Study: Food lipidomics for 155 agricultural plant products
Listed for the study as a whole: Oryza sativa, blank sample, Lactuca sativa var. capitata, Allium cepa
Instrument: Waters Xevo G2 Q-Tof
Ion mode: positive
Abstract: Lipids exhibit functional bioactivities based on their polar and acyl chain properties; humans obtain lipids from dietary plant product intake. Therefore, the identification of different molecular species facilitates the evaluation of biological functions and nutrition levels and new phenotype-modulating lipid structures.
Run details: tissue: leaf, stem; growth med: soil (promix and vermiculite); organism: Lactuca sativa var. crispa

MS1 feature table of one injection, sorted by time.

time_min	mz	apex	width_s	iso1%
10.35	998.916	4.2e2	3	-
10.35	688.477	3.9e2	2	-
10.35	902.889	3.2e2	2	-
10.36	860.843	1.4e3	6	46
10.36	834.829	7.0e2	4	-
10.36	691.506	5.6e2	4	-
10.36	666.709	3.4e2	3	-
10.36	391.283	1.3e3	4	-
10.36	241.202	1.0e3	2	-
10.36	912.864	4.8e2	1	-
10.36	1057.297	4.4e2	3	-
10.36	819.818	4.0e2	3	-
10.37	893.548	6.2e2	2	70
10.37	1321.239	4.8e2	4	-
10.37	410.388	3.4e2	4	-
10.37	836.829	9.7e2	3	-
10.37	887.871	4.2e2	3	-
10.37	139.125	3.6e2	3	-
10.38	279.157	4.0e2	3	-
10.38	183.149	3.2e2	4	-
10.38	714.506	1.2e3	3	-
10.38	695.467	6.6e2	3	-
10.38	391.272	6.3e2	2	-
10.38	188.961	4.5e2	1	-
10.38	906.904	3.8e2	4	-
10.38	710.463	3.4e2	3	-
10.38	960.896	9.8e2	4	-
10.38	111.093	6.7e2	2	-
10.38	129.104	6.5e2	2	-
10.38	1056.305	4.7e2	2	-
10.39	1206.054	9.3e2	3	-
10.39	713.482	8.6e2	2	-
10.39	279.162	3.5e2	4	-
10.40	167.035	6.2e2	2	-
10.40	697.495	4.3e2	2	41
10.40	692.511	3.7e2	4	-
10.40	691.489	6.8e2	1	-
10.40	834.819	5.8e2	2	-
10.41	1205.069	8.6e2	3	-
10.41	712.493	8.0e2	4	-
10.41	714.489	6.1e2	2	-
10.41	691.519	5.8e2	2	-
10.41	536.435	5.7e2	3	-
10.41	688.494	5.6e2	5	-
10.41	149.928	5.1e2	2	-
10.41	1056.292	3.8e2	3	-
10.41	713.506	3.4e2	1	-
10.41	125.106	3.3e2	2	-
10.42	149.019	5.4e2	2	-
10.42	922.863	3.4e2	5	-
10.42	170.126	1.0e3	4	-
10.42	190.957	8.6e2	4	-
10.42	715.515	4.6e2	2	-
10.42	1054.788	3.9e2	2	102
10.42	169.134	7.1e2	13	-
10.43	887.844	1.2e3	2	-
10.43	871.575	9.9e2	4	-
10.43	872.560	8.9e2	2	-
10.43	960.909	5.9e2	2	-
10.43	171.150	4.4e2	5	-
10.43	1056.801	4.1e2	3	-
10.43	188.955	8.5e2	2	-
10.43	183.144	5.0e2	2	-
10.43	756.557	3.4e2	1	-
10.43	690.450	3.4e2	2	-
10.43	1057.768	3.2e2	2	-
10.44	391.290	1.0e3	1	-
10.44	986.913	4.1e2	3	48
10.44	1056.782	3.9e2	4	-
10.44	758.570	5.7e2	2	41
10.44	1054.795	3.6e2	3	-
10.45	392.293	4.6e2	1	-
10.45	149.027	6.4e2	2	-
10.45	695.465	6.2e2	1	-
10.45	887.847	1.5e3	3	-
10.45	714.510	1.1e3	4	-
10.45	1057.299	3.8e2	1	-
10.46	712.473	5.8e2	2	-
10.46	691.515	4.2e2	1	-
10.46	886.843	1.6e3	5	-
10.46	688.486	5.5e2	7	-
10.47	409.384	1.2e3	7	-
10.47	147.929	6.2e2	3	-
10.47	1219.019	4.9e2	1	-
10.47	111.093	3.8e2	5	-
10.47	114.092	3.3e2	5	-
10.47	188.959	1.2e3	4	-
10.47	575.499	5.6e2	2	-
10.47	977.722	3.7e2	2	-
10.48	279.162	4.5e2	2	-
10.48	125.107	3.7e2	2	-
10.48	697.474	3.6e2	2	-
10.48	872.584	8.1e2	4	-
10.48	241.206	7.0e2	3	-
10.49	338.337	5.8e2	2	-
10.49	871.567	1.1e3	4	-
10.49	129.106	3.7e2	2	-
10.50	714.501	1.5e3	2	-
10.50	1206.050	5.4e2	2	-
10.50	691.511	5.5e2	3	-
10.50	536.440	5.4e2	3	-
10.50	129.102	5.4e2	7	-
10.51	712.506	6.3e2	2	-
10.51	1323.212	3.9e2	2	-
10.52	392.297	3.7e2	7	-
10.52	938.895	3.7e2	4	-
10.52	575.504	4.7e2	4	-
10.52	906.894	7.1e2	2	-
10.52	169.131	6.0e2	4	-
10.53	692.511	3.2e2	3	-
10.53	716.527	6.0e2	2	-
10.53	125.109	4.1e2	5	-
10.54	715.533	4.5e2	2	-
10.54	713.486	3.9e2	2	-
10.54	1054.800	3.7e2	1	-
10.54	1219.049	3.3e2	3	-
10.54	149.024	9.6e2	3	-
10.54	111.093	5.1e2	2	-
10.54	241.203	4.9e2	4	-
10.54	887.850	3.4e2	1	-
10.55	691.501	3.9e2	3	-
10.55	805.834	3.9e2	3	-
10.55	409.383	1.0e3	12	-
10.55	758.553	3.5e2	1	-
10.55	690.511	1.3e3	18	-
10.55	712.466	4.0e2	2	-
10.55	886.833	3.8e2	2	-
10.55	673.475	3.4e2	2	-
10.56	147.933	1.0e3	7	-
10.56	338.347	5.8e2	1	-
10.56	183.148	3.8e2	2	-
10.56	688.480	5.0e2	3	-
10.56	536.442	4.4e2	4	55
10.56	128.109	4.1e2	4	-
10.57	409.378	1.1e3	3	-
10.57	893.547	7.9e2	2	-
10.57	1219.032	5.3e2	3	43
10.58	410.388	3.6e2	2	-
10.59	871.578	9.8e2	8	58
10.59	111.089	3.8e2	4	-
10.59	207.161	6.2e2	2	-
10.59	1012.906	5.3e2	2	-
10.59	717.434	4.3e2	3	-
10.59	536.429	4.3e2	2	-
10.59	128.105	4.0e2	2	-
10.59	1056.296	4.0e2	4	-
10.60	759.575	4.4e2	2	-
10.60	279.157	3.8e2	3	-
10.60	188.953	1.0e3	3	-
10.60	169.135	8.5e2	3	-
10.60	688.493	6.4e2	2	-
10.60	948.907	5.6e2	3	-
10.60	716.517	5.6e2	1	-
10.60	719.465	4.5e2	3	-
10.60	756.550	3.6e2	4	25
10.61	713.495	3.9e2	3	-
10.61	1012.949	3.3e2	1	49
10.62	241.205	3.6e2	3	-
10.62	111.092	4.1e2	5	-
10.63	691.511	5.9e2	5	-
10.63	169.134	5.4e2	2	-
10.63	207.161	3.7e2	2	-
10.64	695.459	5.5e2	7	48
10.64	151.112	5.1e2	2	-
10.64	241.199	4.6e2	2	-
10.64	758.552	3.5e2	2	-
10.64	392.284	3.4e2	4	-
10.64	690.504	1.2e3	4	-
10.64	716.527	4.0e2	2	-
10.64	938.896	3.9e2	4	-
10.64	169.127	3.4e2	2	-
10.64	710.488	3.2e2	2	-
10.64	871.568	1.1e3	5	-
10.64	913.888	6.1e2	4	-
10.64	889.853	4.3e2	2	-
10.64	697.470	3.8e2	5	-
10.65	149.021	7.3e2	5	-
10.65	715.512	5.2e2	7	-
10.65	128.103	5.4e2	2	-
10.65	954.930	3.3e2	2	-
10.66	914.901	4.6e2	2	-
10.66	167.030	3.9e2	7	-
10.66	888.840	3.4e2	6	-
10.67	912.860	7.9e2	3	-
10.67	888.874	6.4e2	3	-
10.67	149.024	5.8e2	5	-
10.67	940.897	5.3e2	2	-
10.67	118.087	3.5e2	6	-
10.67	912.878	1.1e3	6	-
10.67	696.453	3.5e2	1	-
10.68	125.103	3.5e2	2	-
10.68	169.132	5.9e2	2	-
10.69	410.381	5.6e2	2	-
10.69	872.570	4.2e2	3	-
10.69	575.506	4.1e2	2	50
10.69	170.128	1.1e3	13	-
10.69	710.482	3.3e2	3	-
10.69	695.449	3.2e2	2	-
10.70	714.508	1.2e3	3	-
10.70	190.958	7.9e2	11	-
10.70	872.605	3.5e2	3	-
10.70	689.486	3.5e2	2	-
10.70	147.931	9.8e2	13	-
10.70	836.840	3.5e2	2	-
10.70	188.958	6.7e2	2	-
10.71	1128.062	1.2e3	2	-
10.71	688.505	3.4e2	2	-
10.71	199.167	6.9e2	1	-
10.71	1216.929	5.7e2	1	50
10.71	536.437	4.4e2	9	55
10.72	691.515	5.4e2	4	-
10.72	696.466	4.4e2	3	-
10.72	713.486	4.1e2	3	-
10.72	1215.941	3.2e2	2	-
10.72	1127.074	1.3e3	4	-
10.72	575.500	4.2e2	1	-
10.73	147.928	8.5e2	2	-
10.73	1217.959	4.8e2	2	-
10.73	207.160	3.5e2	2	-
10.73	712.459	3.4e2	3	-
10.73	149.931	9.1e2	13	-
10.73	190.961	5.1e2	2	-
10.73	1218.904	4.0e2	2	-
10.73	392.289	3.8e2	5	-
10.74	894.548	4.3e2	3	-
10.74	695.476	4.1e2	5	-
10.74	599.496	3.9e2	2	-
10.74	913.865	3.5e2	1	-
10.74	715.508	7.2e2	10	-
10.74	125.105	6.2e2	2	-
10.74	169.130	5.0e2	3	-
10.74	410.387	4.6e2	2	-
10.74	688.476	3.8e2	2	-
10.75	872.571	5.3e2	2	-
10.75	1129.075	5.1e2	3	-
10.75	716.516	4.0e2	2	-
10.75	118.085	3.4e2	4	-
10.76	1217.933	3.6e2	3	-
10.77	169.135	9.3e2	2	-
10.77	1129.056	7.4e2	2	-
10.77	793.739	4.3e2	2	-
10.77	391.283	1.5e3	26	-
10.77	129.099	4.5e2	1	-
10.78	338.338	3.7e2	2	-
10.79	692.526	5.3e2	3	-
10.79	575.500	4.8e2	2	41
10.79	167.035	4.2e2	15	-
10.80	1127.079	1.1e3	2	-
10.80	698.475	4.0e2	2	-
10.80	1244.065	4.0e2	2	-
10.80	139.123	3.9e2	9	-
10.80	190.958	6.5e2	4	-
10.80	139.119	5.1e2	2	-
10.81	188.957	8.8e2	14	-
10.81	713.487	4.9e2	2	-
10.81	696.470	4.5e2	2	-
10.81	713.466	5.8e2	2	-
10.81	976.940	3.2e2	1	-
10.82	1235.075	4.6e2	3	-
10.82	409.382	1.6e3	5	-
10.82	862.854	6.0e2	2	-
10.82	183.147	3.4e2	5	-
10.83	695.466	5.0e2	3	-
10.83	710.465	4.5e2	2	-
10.83	171.143	3.2e2	2	-
10.83	719.457	3.9e2	3	-
10.83	758.543	3.7e2	2	-
10.83	893.536	3.6e2	4	-
10.83	170.131	5.8e2	2	-
10.84	149.023	8.8e2	12	19
10.84	1233.087	9.9e2	4	-
10.85	1234.105	8.5e2	7	-
10.85	536.441	5.1e2	3	-
10.85	746.775	4.5e2	6	63
10.85	893.558	3.9e2	2	-
10.85	170.128	8.7e2	4	-
10.87	714.508	1.2e3	3	-
10.87	409.390	7.8e2	4	-
10.87	888.879	5.1e2	2	-
10.87	716.536	4.5e2	3	-
10.87	894.548	3.3e2	5	-
10.87	712.491	8.8e2	2	-
10.87	1235.100	7.8e2	2	-
10.87	111.092	4.8e2	4	-
10.87	410.375	4.7e2	1	-
10.87	974.954	3.5e2	2	-
10.87	190.958	6.4e2	1	-
10.87	697.470	4.5e2	2	-
10.87	692.527	4.0e2	3	-
10.88	151.122	4.1e2	2	-
10.89	690.490	9.1e2	2	-
10.89	188.953	7.0e2	5	-
10.89	410.392	3.6e2	4	-
10.89	893.542	3.2e2	2	-
10.90	695.453	5.2e2	4	-
10.90	1234.083	5.0e2	4	-
10.90	747.779	3.8e2	2	-
10.90	974.935	4.7e2	1	-
10.90	693.449	3.3e2	2	-
10.90	871.571	1.2e3	2	-
10.90	241.203	5.1e2	3	-
10.90	129.101	3.9e2	4	-
10.90	171.148	3.5e2	2	-
10.91	391.286	1.3e3	2	28
10.91	575.515	4.3e2	2	-
10.91	712.490	6.4e2	2	67
10.91	862.850	4.1e2	1	-
10.91	167.034	3.5e2	4	-
10.92	717.449	3.4e2	2	-
10.93	695.463	6.4e2	1	-
10.93	689.492	3.3e2	1	-
10.93	125.108	4.1e2	2	-
10.93	111.094	3.9e2	3	-
10.93	914.884	7.5e2	3	-
10.93	170.129	6.4e2	2	-
10.93	114.093	3.6e2	2	-
10.94	715.512	6.1e2	6	-
10.94	872.567	4.5e2	3	-
10.95	915.875	4.6e2	7	-
10.96	392.287	4.2e2	3	31
10.96	696.479	3.7e2	2	-
10.96	780.544	3.3e2	1	-
10.96	714.508	1.0e3	2	-
10.96	716.515	5.2e2	2	-
10.96	142.124	3.3e2	2	-
10.97	872.585	6.5e2	4	-
10.97	895.569	4.3e2	1	-
10.97	118.086	3.2e2	6	-
10.97	688.490	6.2e2	9	-
10.97	691.501	5.1e2	3	-
10.97	713.510	4.7e2	6	-
10.97	1247.078	3.6e2	1	82
10.97	782.558	3.4e2	2	-
10.97	427.381	3.4e2	2	-
10.98	169.132	7.9e2	7	-
10.98	714.499	1.2e3	7	-
10.98	149.020	1.0e3	2	-
10.98	111.091	5.0e2	4	-
10.98	188.950	4.2e2	2	-
10.98	915.859	4.1e2	3	-
10.98	575.497	3.7e2	4	-
10.98	690.508	1.3e3	6	-
10.98	129.102	4.6e2	6	-
10.98	536.437	4.2e2	7	-
10.99	697.469	3.6e2	2	-
10.99	391.284	1.3e3	3	-
10.99	149.930	9.8e2	9	-
10.99	696.449	4.4e2	3	-
10.99	827.826	4.3e2	2	-
11.00	758.560	3.7e2	2	-
11.01	170.128	8.8e2	4	-
11.01	691.494	5.2e2	2	-
11.01	209.080	5.0e2	1	-
11.01	712.497	7.5e2	3	-
11.01	914.869	5.5e2	2	-
11.02	149.023	8.1e2	7	-
11.02	169.135	4.6e2	3	-
11.02	872.567	4.1e2	2	-
11.03	715.517	8.9e2	1	-
11.03	190.959	8.0e2	5	-
11.03	392.276	6.4e2	2	-
11.03	695.459	4.7e2	3	-
11.03	1247.072	3.4e2	8	-
11.03	151.123	3.8e2	1	-
11.03	1093.806	3.3e2	3	-
11.04	695.439	3.9e2	1	-
11.04	139.123	3.6e2	3	-
11.04	147.931	1.1e3	15	-
11.04	688.485	5.1e2	4	-
11.04	893.523	3.9e2	3	-
11.05	391.288	1.4e3	3	-
11.05	697.483	5.2e2	3	-
11.05	125.106	5.5e2	3	-
11.05	1248.085	3.3e2	4	-
11.06	712.488	1.1e3	3	-
11.06	758.570	6.5e2	2	-
11.07	169.128	7.1e2	1	-
11.07	717.450	4.9e2	1	-
11.08	690.503	1.1e3	4	-
11.08	188.957	1.0e3	7	-
11.08	167.031	3.3e2	5	-
11.08	147.935	8.7e2	2	-
11.08	893.536	5.8e2	9	-
11.08	715.510	4.8e2	4	-
11.09	695.455	4.5e2	2	-
11.09	1092.809	3.3e2	4	-
11.09	111.090	4.8e2	2	-
11.10	872.571	8.4e2	2	-
11.10	673.475	4.1e2	1	-
11.10	717.430	3.5e2	1	52
11.11	1093.314	4.5e2	7	-
11.11	713.479	3.6e2	3	-
11.11	688.498	4.4e2	2	-
11.11	128.105	4.0e2	3	-
11.11	697.480	3.9e2	6	-
11.12	149.023	8.9e2	20	-
11.12	190.957	7.7e2	11	-
11.12	114.091	3.9e2	3	-
11.13	697.464	5.0e2	1	-
11.13	169.136	4.5e2	2	-
